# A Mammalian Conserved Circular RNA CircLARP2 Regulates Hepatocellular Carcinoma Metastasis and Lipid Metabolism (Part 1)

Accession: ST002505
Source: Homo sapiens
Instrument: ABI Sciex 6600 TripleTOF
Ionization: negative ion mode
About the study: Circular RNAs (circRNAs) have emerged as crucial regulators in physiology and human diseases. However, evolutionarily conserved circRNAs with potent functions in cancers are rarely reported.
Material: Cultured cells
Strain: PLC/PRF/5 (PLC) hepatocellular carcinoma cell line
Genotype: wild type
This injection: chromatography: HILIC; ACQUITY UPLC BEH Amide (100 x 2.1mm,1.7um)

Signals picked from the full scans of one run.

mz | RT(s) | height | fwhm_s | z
383.139 | 27 | 4.4e3 | 5 | -
820.487 | 27 | 2.9e3 | 4 | -
562.574 | 27 | 2.7e3 | 5 | -
673.266 | 27 | 2.4e3 | 5 | 1
134.896 | 27 | 2.3e3 | 6 | -
355.114 | 27 | 1.1e3 | 5 | -
136.891 | 27 | 9.9e2 | 7 | -
735.455 | 27 | 9.5e2 | 4 | -
697.321 | 27 | 9.4e2 | 3 | -
695.317 | 28 | 6.7e3 | 4 | -
112.640 | 28 | 4.2e3 | 5 | -
468.307 | 28 | 1.2e3 | 7 | -
68.786 | 29 | 5.0e3 | 6 | -
136.862 | 29 | 4.9e3 | 4 | -
223.795 | 29 | 4.7e3 | 3 | -
384.936 | 29 | 2.8e3 | 5 | -
238.093 | 29 | 2.3e3 | 5 | -
226.977 | 29 | 4.0e3 | 4 | -
221.799 | 29 | 3.3e3 | 5 | -
573.322 | 29 | 2.7e3 | 3 | -
224.804 | 29 | 1.7e3 | 3 | -
666.065 | 29 | 1.2e3 | 4 | -
667.048 | 29 | 8.6e2 | 3 | -
153.021 | 30 | 6.1e3 | 7 | -
223.028 | 30 | 5.7e3 | 3 | -
411.226 | 30 | 5.2e3 | 4 | -
123.902 | 30 | 3.4e3 | 11 | -
125.899 | 30 | 3.4e3 | 6 | -
319.235 | 30 | 3.1e3 | 5 | -
239.060 | 30 | 2.4e3 | 2 | -
383.142 | 30 | 2.2e3 | 3 | -
118.902 | 30 | 1.9e3 | 4 | -
223.133 | 30 | 1.4e3 | 4 | -
217.020 | 30 | 1.2e3 | 4 | -
520.252 | 31 | 5.4e3 | 4 | -
671.262 | 31 | 4.7e3 | 4 | -
489.274 | 31 | 2.9e3 | 6 | -
581.343 | 31 | 2.3e3 | 5 | -
247.920 | 31 | 2.2e3 | 5 | -
643.417 | 31 | 1.6e3 | 5 | -
466.304 | 31 | 1.5e3 | 3 | -
524.272 | 31 | 1.4e3 | 4 | -
117.928 | 31 | 1.2e3 | 4 | -
148.024 | 31 | 1.1e3 | 3 | -
129.055 | 31 | 9.7e2 | 3 | -
413.140 | 31 | 9.5e2 | 5 | -
242.013 | 31 | 8.9e2 | 4 | -
66.959 | 31 | 6.7e3 | 4 | -
275.167 | 31 | 5.2e3 | 4 | -
132.049 | 31 | 1.8e3 | 7 | -
98.951 | 31 | 1.3e3 | 5 | -
69.402 | 31 | 9.3e2 | 5 | -
96.960 | 32 | 4.2e3 | 5 | -
99.926 | 32 | 4.1e3 | 6 | -
183.139 | 32 | 3.8e3 | 5 | -
100.935 | 32 | 2.6e3 | 5 | -
129.090 | 32 | 9.6e2 | 4 | -
312.297 | 33 | 5.4e3 | 3 | -
79.958 | 33 | 4.8e3 | 6 | -
213.186 | 33 | 6.7e3 | 5 | -
297.246 | 33 | 6.4e3 | 5 | -
185.154 | 33 | 5.8e3 | 4 | 1
196.141 | 33 | 5.7e3 | 3 | -
416.280 | 33 | 5.0e3 | 3 | -
270.251 | 33 | 4.9e3 | 2 | -
181.033 | 33 | 4.6e3 | 3 | -
387.249 | 33 | 4.5e3 | 3 | -
368.244 | 33 | 3.8e3 | 3 | -
182.028 | 33 | 3.4e3 | 3 | -
321.211 | 33 | 2.6e3 | 6 | -
233.156 | 33 | 2.3e3 | 6 | -
110.960 | 33 | 1.8e3 | 8 | -
207.141 | 33 | 1.3e3 | 6 | -
254.437 | 34 | 6.4e3 | 3 | -
110.975 | 34 | 6.3e3 | 9 | -
171.102 | 34 | 5.0e3 | 4 | -
463.323 | 34 | 4.9e3 | 3 | -
328.238 | 34 | 4.6e3 | 3 | -
269.213 | 34 | 3.7e3 | 3 | -
233.152 | 34 | 3.1e3 | 11 | -
295.179 | 34 | 2.6e3 | 4 | -
211.133 | 34 | 1.2e3 | 3 | -
343.214 | 34 | 9.9e2 | 6 | -
776.563 | 35 | 4.0e3 | 4 | -
805.583 | 35 | 3.1e3 | 4 | -
750.539 | 35 | 3.0e3 | 7 | 1
842.586 | 35 | 2.7e3 | 5 | -
752.553 | 35 | 1.7e3 | 4 | -
356.279 | 35 | 9.5e2 | 4 | -
847.581 | 35 | 6.7e3 | 3 | -
722.512 | 35 | 6.4e3 | 3 | 1
714.507 | 35 | 5.8e3 | 3 | 1
767.524 | 35 | 4.0e3 | 5 | -
788.527 | 35 | 3.9e3 | 3 | -
728.555 | 35 | 2.5e3 | 5 | -
726.542 | 35 | 2.0e3 | 5 | -
779.559 | 35 | 1.8e3 | 4 | -
758.568 | 35 | 1.7e3 | 5 | -
699.496 | 35 | 1.5e3 | 5 | -
831.488 | 35 | 1.4e3 | 4 | -
698.511 | 35 | 1.4e3 | 3 | -
741.528 | 35 | 1.4e3 | 4 | -
665.421 | 35 | 8.9e2 | 3 | -
509.286 | 36 | 5.6e3 | 3 | -
690.511 | 36 | 3.1e3 | 3 | -
804.592 | 36 | 2.7e3 | 5 | -
807.560 | 36 | 1.8e3 | 5 | -
736.509 | 36 | 1.8e3 | 3 | -
789.546 | 36 | 1.6e3 | 5 | -
555.273 | 36 | 1.2e3 | 4 | -
860.598 | 37 | 1.2e3 | 5 | -
365.115 | 38 | 5.7e3 | 4 | 1
301.160 | 38 | 4.1e3 | 4 | -
197.962 | 38 | 1.3e3 | 5 | -
888.634 | 38 | 1.2e3 | 4 | 1
110.956 | 38 | 9.0e2 | 7 | -
287.139 | 38 | 5.2e3 | 4 | 1
265.008 | 38 | 3.2e3 | 8 | -
136.892 | 38 | 9.9e2 | 8 | -
281.100 | 39 | 4.1e3 | 3 | -
214.034 | 39 | 3.4e3 | 6 | -
659.514 | 39 | 3.4e3 | 3 | 1
759.566 | 39 | 2.3e3 | 3 | -
733.542 | 39 | 2.3e3 | 2 | -
188.109 | 39 | 1.8e3 | 5 | -
450.090 | 39 | 1.7e3 | 3 | -
438.028 | 39 | 1.5e3 | 5 | -
674.535 | 39 | 1.4e3 | 3 | -
739.533 | 39 | 1.3e3 | 3 | -
882.605 | 39 | 1.3e3 | 3 | -
713.558 | 39 | 1.2e3 | 3 | -
183.004 | 39 | 1.2e3 | 16 | -
737.528 | 40 | 2.5e3 | 3 | -
345.144 | 40 | 2.4e3 | 4 | -
281.245 | 40 | 6.5e3 | 11 | -
63.992 | 40 | 4.6e3 | 10 | -
134.894 | 40 | 3.6e3 | 32 | -
62.986 | 40 | 2.6e3 | 9 | -
368.245 | 40 | 2.1e3 | 5 | -
457.037 | 40 | 1.8e3 | 6 | -
614.542 | 40 | 9.1e2 | 8 | -
155.063 | 41 | 4.1e3 | 5 | -
265.013 | 41 | 3.7e3 | 5 | -
144.047 | 41 | 3.6e3 | 9 | -
253.216 | 41 | 3.6e3 | 8 | -
561.486 | 41 | 3.3e3 | 5 | -
533.454 | 41 | 3.1e3 | 5 | -
228.207 | 41 | 2.9e3 | 5 | -
269.247 | 41 | 2.7e3 | 7 | -
254.435 | 41 | 1.8e3 | 7 | -
132.867 | 41 | 1.8e3 | 13 | -
113.990 | 41 | 1.7e3 | 8 | -
472.011 | 41 | 1.7e3 | 5 | -
374.053 | 41 | 1.6e3 | 5 | -
313.192 | 41 | 1.5e3 | 8 | -
375.246 | 41 | 1.5e3 | 11 | -
885.553 | 41 | 1.3e3 | 29 | 1
280.235 | 41 | 1.3e3 | 7 | -
666.058 | 41 | 1.2e3 | 26 | -
434.242 | 41 | 1.2e3 | 5 | -
204.981 | 41 | 1.0e3 | 5 | -
543.288 | 41 | 9.2e2 | 7 | -
325.187 | 42 | 4.9e3 | 7 | 1
196.012 | 42 | 3.0e3 | 6 | -
164.021 | 42 | 2.4e3 | 22 | -
355.047 | 42 | 1.7e3 | 5 | -
223.030 | 42 | 1.4e3 | 9 | -
116.074 | 42 | 1.3e3 | 4 | -
311.292 | 42 | 1.3e3 | 9 | -
171.102 | 42 | 1.2e3 | 9 | -
132.046 | 42 | 1.2e3 | 11 | -
589.515 | 42 | 1.0e3 | 4 | -
339.326 | 42 | 9.7e2 | 8 | -
337.305 | 42 | 8.6e2 | 8 | -
165.022 | 42 | 8.5e2 | 7 | -
435.343 | 42 | 4.2e3 | 5 | -
311.165 | 42 | 3.5e3 | 13 | 1
213.186 | 42 | 3.3e3 | 7 | -
429.017 | 42 | 2.9e3 | 7 | -
341.221 | 42 | 2.1e3 | 8 | -
297.242 | 42 | 1.8e3 | 5 | -
351.218 | 42 | 1.6e3 | 10 | -
137.025 | 42 | 1.5e3 | 6 | -
273.125 | 42 | 1.4e3 | 6 | -
297.149 | 42 | 1.1e3 | 8 | -
166.053 | 42 | 1.0e3 | 15 | -
93.034 | 42 | 9.7e2 | 9 | -
156.995 | 42 | 8.4e2 | 5 | -
195.138 | 43 | 6.3e3 | 7 | 1
491.359 | 43 | 1.4e3 | 7 | -
386.234 | 43 | 1.3e3 | 3 | -
419.328 | 43 | 1.3e3 | 9 | -
360.219 | 43 | 1.3e3 | 6 | -
145.047 | 43 | 1.2e3 | 5 | -
394.276 | 43 | 1.0e3 | 6 | -
166.017 | 43 | 8.5e2 | 9 | -
362.236 | 44 | 2.2e3 | 5 | -
250.146 | 44 | 2.0e3 | 14 | -
278.183 | 44 | 1.4e3 | 4 | -
185.154 | 44 | 6.5e3 | 6 | 1
144.045 | 44 | 3.7e3 | 110 | -
95.952 | 44 | 2.2e3 | 7 | -
233.151 | 44 | 2.2e3 | 6 | -
232.027 | 44 | 1.8e3 | 5 | -
146.024 | 44 | 1.3e3 | 9 | -
352.219 | 44 | 1.1e3 | 4 | -
89.023 | 44 | 1.0e3 | 9 | -
231.943 | 44 | 1.0e3 | 11 | -
194.082 | 44 | 1.0e3 | 5 | -
193.088 | 44 | 9.2e2 | 3 | -
250.143 | 45 | 1.5e3 | 8 | -
152.034 | 45 | 1.5e3 | 18 | -
516.427 | 45 | 1.0e3 | 5 | -
463.373 | 46 | 2.2e3 | 10 | 1
172.141 | 46 | 2.2e3 | 7 | -
415.317 | 46 | 1.9e3 | 4 | -
134.864 | 46 | 1.6e3 | 13 | -
487.398 | 46 | 1.4e3 | 8 | -
223.027 | 46 | 1.3e3 | 59 | -
149.023 | 46 | 9.5e2 | 5 | -
334.203 | 46 | 9.5e2 | 9 | -
159.064 | 46 | 4.6e3 | 15 | -
435.347 | 46 | 3.0e3 | 4 | 1
155.060 | 46 | 2.5e3 | 9 | -
263.021 | 46 | 1.8e3 | 8 | -
169.122 | 46 | 1.0e3 | 13 | -
242.098 | 46 | 9.9e2 | 11 | -
197.114 | 46 | 8.7e2 | 7 | -
515.434 | 47 | 4.3e3 | 5 | -
355.063 | 47 | 4.3e3 | 5 | -
135.971 | 47 | 2.9e3 | 103 | -
156.638 | 47 | 2.5e3 | 5 | -
166.015 | 47 | 1.0e3 | 14 | -
299.257 | 47 | 9.1e2 | 5 | -
277.181 | 48 | 1.8e3 | 4 | -
353.206 | 48 | 1.7e3 | 3 | -
744.556 | 48 | 1.7e3 | 37 | -
219.175 | 48 | 1.6e3 | 51 | -
215.084 | 48 | 1.5e3 | 5 | -
172.040 | 48 | 1.4e3 | 7 | -
145.050 | 48 | 8.5e2 | 18 | -
309.170 | 48 | 5.1e3 | 5 | 1
144.111 | 48 | 1.5e3 | 12 | -
323.219 | 48 | 1.2e3 | 10 | -
297.248 | 48 | 1.1e3 | 4 | -
158.939 | 48 | 1.0e3 | 7 | -
217.059 | 48 | 9.0e2 | 5 | -
148.041 | 49 | 4.7e3 | 9 | -
310.166 | 49 | 1.2e3 | 7 | -
356.067 | 49 | 1.0e3 | 8 | -
141.091 | 49 | 8.9e2 | 9 | -
225.111 | 49 | 8.6e2 | 10 | -
233.154 | 50 | 2.9e3 | 10 | -
117.928 | 50 | 1.7e3 | 13 | -
192.047 | 50 | 1.0e3 | 12 | -
355.056 | 51 | 4.6e3 | 7 | -
183.139 | 51 | 2.2e3 | 92 | 1
149.026 | 51 | 1.3e3 | 16 | -
119.945 | 51 | 1.1e3 | 8 | -
132.866 | 51 | 9.0e2 | 6 | -
433.330 | 51 | 8.9e2 | 6 | -
138.019 | 52 | 2.5e3 | 21 | -
438.024 | 52 | 1.8e3 | 9 | -
282.102 | 52 | 1.6e3 | 5 | -
195.136 | 52 | 1.5e3 | 8 | -
119.948 | 52 | 1.3e3 | 14 | -
773.537 | 52 | 1.2e3 | 11 | -
209.156 | 52 | 8.5e2 | 12 | -
187.013 | 53 | 2.5e3 | 21 | -
155.108 | 53 | 1.2e3 | 14 | -
365.262 | 54 | 1.4e3 | 6 | -
146.027 | 54 | 1.1e3 | 3 | -
213.149 | 54 | 1.0e3 | 16 | -
114.935 | 54 | 2.6e3 | 60 | -
166.048 | 54 | 9.8e2 | 4 | -
164.019 | 54 | 9.2e2 | 10 | -
746.514 | 54 | 8.6e2 | 19 | -
131.060 | 55 | 1.8e3 | 9 | -
201.114 | 55 | 1.4e3 | 8 | -
152.035 | 55 | 1.3e3 | 17 | -
151.039 | 55 | 1.1e3 | 51 | -
85.029 | 55 | 1.0e3 | 15 | -
253.141 | 55 | 1.0e3 | 6 | -
119.976 | 55 | 8.8e2 | 11 | -
155.064 | 56 | 1.9e3 | 8 | -
351.030 | 56 | 2.8e3 | 15 | 1
277.143 | 57 | 4.4e3 | 9 | 1
375.028 | 57 | 3.2e3 | 12 | -
165.894 | 58 | 2.7e3 | 22 | -
375.177 | 58 | 1.9e3 | 7 | -
201.111 | 58 | 1.6e3 | 4 | -
278.150 | 58 | 9.4e2 | 6 | -
122.975 | 58 | 9.1e2 | 13 | -
182.824 | 59 | 4.2e3 | 16 | -
378.155 | 59 | 2.1e3 | 5 | -
373.100 | 59 | 1.5e3 | 6 | 1
136.891 | 59 | 1.2e3 | 23 | -
183.065 | 59 | 9.8e2 | 5 | -
445.220 | 59 | 5.9e3 | 8 | 1
117.928 | 59 | 1.6e3 | 67 | -
207.139 | 59 | 1.0e3 | 12 | -
329.156 | 59 | 8.6e2 | 6 | -
184.822 | 60 | 2.3e3 | 15 | -
180.827 | 60 | 2.2e3 | 14 | -
178.844 | 60 | 1.8e3 | 15 | -
393.118 | 60 | 1.5e3 | 10 | -
351.138 | 60 | 1.5e3 | 10 | -
235.134 | 60 | 1.2e3 | 6 | -
138.875 | 60 | 9.6e2 | 17 | -
282.104 | 61 | 1.6e3 | 16 | -
365.114 | 61 | 1.1e3 | 10 | -
168.103 | 61 | 1.6e3 | 11 | -
192.047 | 61 | 1.0e3 | 28 | -
115.076 | 62 | 1.3e3 | 7 | -
297.076 | 62 | 9.4e2 | 19 | -
163.896 | 63 | 2.6e3 | 21 | -
385.256 | 63 | 1.2e3 | 20 | -
99.925 | 63 | 4.1e3 | 77 | -
277.015 | 63 | 1.9e3 | 22 | -
250.144 | 63 | 1.3e3 | 8 | -
138.021 | 64 | 2.1e3 | 17 | -
277.147 | 64 | 1.7e3 | 6 | -
365.123 | 64 | 9.8e2 | 4 | -
227.201 | 65 | 1.0e3 | 42 | -
185.118 | 66 | 1.2e3 | 15 | -
140.986 | 67 | 1.0e3 | 18 | -
163.040 | 67 | 9.6e2 | 41 | -
456.953 | 67 | 2.9e3 | 16 | -
454.955 | 67 | 2.6e3 | 18 | -
284.267 | 67 | 1.2e3 | 4 | -
232.962 | 67 | 9.2e2 | 18 | -
351.032 | 67 | 8.8e2 | 12 | -
687.541 | 68 | 1.1e3 | 15 | -
417.316 | 69 | 1.9e3 | 5 | -
163.061 | 69 | 1.3e3 | 5 | -
215.166 | 69 | 8.8e2 | 22 | -
256.233 | 69 | 1.2e3 | 4 | -
365.116 | 69 | 9.7e2 | 6 | -
116.045 | 70 | 1.6e3 | 6 | -
411.006 | 70 | 1.4e3 | 22 | -
146.025 | 70 | 1.3e3 | 28 | -
227.199 | 70 | 1.2e3 | 7 | -
385.249 | 71 | 1.2e3 | 13 | -
371.057 | 72 | 2.1e3 | 7 | -
96.960 | 72 | 1.8e3 | 81 | -
271.228 | 72 | 1.4e3 | 7 | -
145.050 | 72 | 9.3e2 | 16 | -
188.111 | 72 | 2.3e3 | 28 | 1
177.092 | 72 | 2.2e3 | 10 | -
505.093 | 72 | 2.1e3 | 22 | 1
138.018 | 72 | 2.0e3 | 12 | -
391.003 | 72 | 1.4e3 | 14 | 1
445.215 | 73 | 8.6e2 | 6 | -
236.103 | 75 | 2.9e3 | 5 | -
527.075 | 75 | 9.4e2 | 31 | -
101.061 | 76 | 3.9e3 | 19 | 1
211.059 | 76 | 3.3e3 | 42 | -
438.026 | 76 | 3.0e3 | 8 | -
131.061 | 76 | 2.5e3 | 30 | -
149.023 | 76 | 1.7e3 | 25 | -
315.253 | 76 | 1.2e3 | 8 | 1
214.033 | 76 | 3.0e3 | 21 | -
85.066 | 76 | 1.4e3 | 35 | -
433.145 | 76 | 1.2e3 | 21 | -
297.073 | 76 | 1.2e3 | 13 | -
128.658 | 77 | 1.6e3 | 35 | -
250.141 | 77 | 1.3e3 | 4 | -
199.168 | 77 | 1.9e3 | 8 | -
265.149 | 77 | 1.5e3 | 7 | -
411.007 | 78 | 2.0e3 | 30 | -
163.076 | 78 | 1.5e3 | 10 | -
187.014 | 78 | 2.7e3 | 19 | -
116.043 | 78 | 2.0e3 | 24 | -
267.084 | 79 | 6.4e3 | 20 | 1
149.025 | 79 | 1.8e3 | 7 | -
358.241 | 80 | 4.1e3 | 17 | 1
268.086 | 80 | 9.5e2 | 8 | -
233.154 | 81 | 2.6e3 | 56 | 1
87.044 | 81 | 9.4e2 | 7 | -
200.003 | 81 | 1.2e3 | 18 | -
171.102 | 82 | 4.6e3 | 28 | 1
263.067 | 82 | 1.6e3 | 9 | -
385.254 | 82 | 1.4e3 | 15 | -
359.245 | 82 | 1.0e3 | 4 | -
155.061 | 84 | 1.7e3 | 91 | -
376.034 | 84 | 1.7e3 | 29 | -
122.033 | 84 | 9.8e2 | 49 | -
183.103 | 84 | 8.6e2 | 23 | -
365.114 | 86 | 1.7e3 | 4 | 1
119.948 | 86 | 9.9e2 | 21 | -
213.051 | 86 | 8.9e2 | 37 | -
790.553 | 86 | 8.7e2 | 7 | -
283.260 | 86 | 1.9e3 | 4 | -
439.029 | 86 | 9.9e2 | 24 | -
250.145 | 87 | 1.6e3 | 39 | -
95.025 | 87 | 1.4e3 | 13 | -
172.041 | 87 | 9.4e2 | 7 | -
149.026 | 88 | 1.8e3 | 7 | -
214.036 | 88 | 1.6e3 | 3 | -
687.537 | 88 | 1.1e3 | 8 | -
